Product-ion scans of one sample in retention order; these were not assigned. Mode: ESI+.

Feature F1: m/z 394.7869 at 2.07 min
175.1198 257
181.0601 241
185.1650 615
198.1218 481
212.1017 234
213.1624 254
216.1004 254
226.1198 999
240.1333 254
241.0813 267
286.1883 835
302.6711 294
303.2138 498
309.1831 334
323.8425 608
324.1753 281
327.1281 284
345.1403 388
355.1573 324
379.2000 454
379.6950 374
380.1953 354

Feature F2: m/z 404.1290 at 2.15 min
175.1196 290
185.1649 747
198.1240 295
216.0987 319
226.1199 708
258.1086 385
268.1404 358
298.1723 382
300.8291 322
301.1603 266
314.1927 278
323.1715 268
333.1776 336
333.8461 285
338.1808 278
355.1639 295
372.6846 261
384.6895 252
393.6972 404
394.8946 665
395.2285 377
402.2089 999

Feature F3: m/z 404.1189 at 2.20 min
175.1197 401
185.1661 905
198.1236 665
226.1194 625
258.1082 441
333.1779 582
337.2145 747
337.7166 452
338.1842 464
344.2247 999
345.6864 374
355.1637 445
372.1993 606
393.6968 397
394.8936 586
395.2262 393
402.2109 952

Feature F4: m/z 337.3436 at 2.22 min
169.1015 51
173.1283 315
185.1648 114
201.1239 141
214.1181 55
228.1727 66
244.1319 101
249.1671 65
254.1873 74
261.1561 999
262.1607 187

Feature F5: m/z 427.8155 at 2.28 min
185.1658 927
198.1248 618
216.0960 453
226.1182 593
229.1308 377
241.0827 398
309.1770 428
314.1907 381
318.1720 999
327.9528 508
345.1435 428
356.8566 534
357.1954 605
393.6973 423
403.8978 415
404.2299 876
412.2152 385
418.2368 614
418.9040 462

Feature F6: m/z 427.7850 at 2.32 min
185.1649 906
226.1198 848
258.1073 489
285.8559 762
286.8581 460
313.1505 525
334.8635 460
342.2096 776
356.8547 676
357.1902 517
402.2130 999
403.2184 546
403.8965 855
418.2382 474
423.2210 453

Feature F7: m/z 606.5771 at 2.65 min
357.2240 202
360.1971 184
400.2661 184
412.7396 142
412.9904 117
474.2409 133
504.7436 135
513.2829 109
521.7909 217
524.1946 171
527.2936 136
547.7643 157
548.3049 189
548.7993 202
549.7415 130
557.3095 999
557.8106 613
558.3113 221
562.7598 109
597.7737 261
598.2723 146
598.7758 174

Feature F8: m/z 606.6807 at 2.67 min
360.1986 112
400.2655 165
405.7323 144
405.9799 123
417.2288 102
426.2446 106
474.2426 140
498.7874 88
499.2576 106
504.7365 90
521.7892 166
522.2917 115
524.1945 204
527.2944 107
548.3041 102
557.3099 999
557.8104 430
558.3102 99
561.7610 110
562.2574 127
587.3231 110
597.7720 152

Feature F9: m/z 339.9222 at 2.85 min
185.1042 105
225.1705 89
244.0959 95
253.1658 70
260.1515 79
261.1251 125
270.1902 89
280.1747 66
286.1178 84
298.1632 126
303.1454 999
304.1485 229
307.1547 64
318.1795 70
319.1866 122
320.1716 554
321.1768 145
325.8464 68
331.2021 78

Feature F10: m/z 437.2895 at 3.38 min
185.1653 465
201.1248 331
213.1618 391
234.1077 391
331.1615 539
354.8560 999
355.1929 747
355.8542 435
369.8893 445
375.7204 341
387.1751 321
390.2213 692
408.2452 351

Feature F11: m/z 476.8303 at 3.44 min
223.1451 142
226.1183 280
233.1651 999
234.1681 342
246.1564 182
261.1600 410
262.1606 198
341.1730 126
356.8594 128
357.1891 112
394.1921 142
420.7195 116
429.2107 114
437.7248 126
438.2345 110
442.2285 114
450.7341 342
451.2349 278
452.2139 124
465.2404 174
469.2380 228
471.7470 140

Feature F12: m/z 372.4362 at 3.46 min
155.1193 46
159.1133 63
173.1303 62
185.0931 55
187.1090 171
201.1238 99
202.1276 40
213.1604 64
226.1557 121
244.1659 999
245.1691 133
282.1799 47
300.1909 141
301.1891 48
311.1703 39
313.1872 51
331.1976 509
332.2007 103
340.6807 52
355.8920 168
356.2290 59
364.2190 36

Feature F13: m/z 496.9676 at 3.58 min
165.0552 130
182.0818 535
185.0938 145
237.1235 162
253.1665 999
254.1695 173
265.1173 172
270.1925 574
283.1292 553
315.1664 203
325.1512 125
333.2077 193
341.2664 279
347.2061 164
348.1559 193
352.2333 163
369.2610 556
383.7332 182
397.7302 228
398.2312 122
479.2613 251
479.7631 160

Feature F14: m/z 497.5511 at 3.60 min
182.0818 366
237.1238 150
242.1130 142
253.1661 999
254.1707 178
265.1191 165
270.1929 541
283.1295 610
315.1655 235
325.1497 242
333.2085 187
341.2660 347
347.2058 207
348.1541 184
352.2349 170
369.2606 476
370.2617 156
383.7324 175
397.7297 253
441.9505 797
442.2856 602
479.2613 260

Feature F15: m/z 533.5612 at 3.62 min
227.1028 350
239.1144 192
249.0990 141
257.1248 509
259.0931 148
266.1252 106
356.1460 567
357.1485 129
358.1587 170
367.1719 175
368.1541 166
385.1825 257
417.7084 107
426.7188 98
455.2123 367
467.7329 428
468.2332 202
469.2283 118
476.7395 999
477.2421 461
477.7442 184
498.2672 183

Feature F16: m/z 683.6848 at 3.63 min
198.1245 28
199.1809 38
226.1189 293
227.1230 27
227.1754 116
228.1785 25
242.1135 30
243.1102 27
244.0928 57
261.1201 98
326.2421 27
341.1458 107
342.1497 22
355.1959 21
358.1723 999
359.1749 174
360.1767 30
457.2400 156
458.2418 31
466.3012 25

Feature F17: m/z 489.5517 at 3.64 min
182.0816 532
226.1189 175
253.1660 999
265.1187 253
270.1927 815
271.1940 194
283.1292 762
299.1721 258
309.1568 208
325.2108 225
339.2086 240
341.2663 374
348.1541 266
352.2332 192
369.2608 779
370.2635 301
375.7354 264
389.7327 220
390.2320 177
452.2571 281
452.5061 242
471.2635 293

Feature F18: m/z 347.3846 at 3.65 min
233.1326 57
244.0985 109
261.1234 136
262.1262 85
298.1904 74
303.1452 999
304.1471 211
320.1714 322
325.2076 50
329.1936 56
339.2061 54

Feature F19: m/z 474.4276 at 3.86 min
186.1227 142
195.0808 107
223.1082 126
242.1490 138
263.1383 68
283.0603 999
328.2329 77
336.1649 79
354.1766 155
357.2073 113
371.2058 190
373.8785 103
408.7231 128
409.2108 235
435.2552 72
439.2652 113
439.7384 67
456.2934 80
457.2928 70
464.2239 113
466.2764 81
467.2592 77

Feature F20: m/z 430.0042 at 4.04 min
169.0964 64
201.1228 58
211.1495 60
251.1488 67
253.1664 999
254.1694 107
257.1832 65
262.1698 74
270.1914 288
271.1771 81
279.1829 54
305.7045 66
318.1496 186
341.1896 65
341.2660 162
352.2334 135
353.2388 61
354.2179 62
369.2610 116
386.2857 53
398.2866 87
426.2825 130

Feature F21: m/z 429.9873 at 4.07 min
215.1392 190
228.1684 263
253.1659 999
254.1689 226
270.1925 562
283.0599 299
341.2645 166
352.2369 294
412.2626 216
420.9104 234
421.2330 208
426.2831 325

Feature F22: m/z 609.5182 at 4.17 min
185.1286 159
200.1052 68
271.1384 68
276.1563 124
287.1746 67
313.1493 71
332.1965 88
375.2234 106
415.1917 65
434.7251 93
441.2081 124
443.7352 999
444.2378 568
444.7380 158
445.2391 63
446.2593 65
512.2438 136
517.2689 441
517.7713 257
518.2692 101
557.2996 100
601.7889 77

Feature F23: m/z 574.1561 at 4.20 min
209.1030 107
212.1034 459
226.0830 126
230.1142 123
244.0932 241
261.1198 358
266.1244 115
298.1762 120
308.1718 817
309.1745 104
323.1351 99
324.1190 180
341.1463 510
351.2125 259
358.1720 999
359.1741 195
379.2086 847
380.2102 177
476.2594 176
487.9363 120
488.2679 99
568.7971 106

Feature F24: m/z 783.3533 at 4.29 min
226.1187 124
227.1757 123
242.1499 251
243.1351 51
243.1529 56
283.1300 155
326.2448 260
327.2454 81
329.1814 80
341.1426 73
358.1723 999
359.1751 232
457.2402 104
625.2811 158
632.8339 59
662.8236 63
692.3616 61
692.8651 62
724.3513 55
773.8895 148
774.3939 82
774.8901 58

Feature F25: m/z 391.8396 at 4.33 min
185.1654 101
198.1255 80
199.1807 523
200.1860 103
211.1448 79
213.1612 135
226.1191 359
227.0669 196
227.1759 999
228.1773 167
243.1097 151
244.0943 122
261.1204 114
324.1181 119
324.2282 73
326.2440 386
327.2453 71
341.1446 372
342.1467 62
358.1733 299
359.1769 62
360.1769 62

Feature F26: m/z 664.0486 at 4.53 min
211.1443 130
221.1297 121
227.1021 324
249.1238 114
356.1447 277
417.2111 155
455.2143 173
458.7297 109
467.7331 194
469.2303 188
473.7519 120
518.2357 187
524.2782 191
524.7778 186
568.2962 166
598.2904 197
598.7875 190
599.2893 120
607.2956 999
607.7971 492
608.2985 217
646.2908 137

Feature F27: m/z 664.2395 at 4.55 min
211.1449 120
221.1297 140
227.1023 205
249.1231 109
356.1446 304
417.2097 192
455.2131 190
458.7288 146
467.7346 114
468.2373 99
469.2286 141
518.2363 160
524.2784 141
568.2949 138
598.2876 147
598.7867 168
599.2908 103
607.2968 999
607.7973 664
608.3005 242
646.2922 120
655.3285 117

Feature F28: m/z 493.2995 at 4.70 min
209.0919 72
215.1385 72
226.1188 140
231.0976 82
231.1704 233
232.1735 65
235.1443 999
236.1467 109
243.1457 134
249.1237 364
259.0911 148
263.1393 574
264.1429 217
277.1183 221
342.1468 89
342.2139 92
359.2639 62
372.1864 65
404.7558 107
406.1655 71
467.2632 70
485.2709 63

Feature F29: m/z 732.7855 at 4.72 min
185.1644 122
197.1295 71
213.1602 347
325.1868 82
326.2447 150
408.2144 208
427.2281 86
456.2873 103
456.7888 72
496.2757 84
514.2601 97
561.2670 96
561.7664 81
569.7780 999
570.2789 687
570.7798 233
571.2805 68
585.2967 84
626.3193 596
626.8200 402
627.3224 98
700.3266 81

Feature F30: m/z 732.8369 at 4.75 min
185.1658 190
213.1599 668
214.1643 123
310.2119 114
325.1866 143
326.1846 112
408.2141 148
456.2867 221
547.2914 116
561.2635 98
569.7775 999
570.2757 497
570.7744 351
571.2767 118
585.2993 112
626.3173 458
626.8179 378
627.3143 271
681.6790 161
682.0099 192
682.3492 116
700.3268 119

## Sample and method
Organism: Sorangium cellulosum
Mass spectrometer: maXis 4G
Method: SPL-MS2
Extract: culture extract
Strain: So ceGT47
Medium: M medium
Project: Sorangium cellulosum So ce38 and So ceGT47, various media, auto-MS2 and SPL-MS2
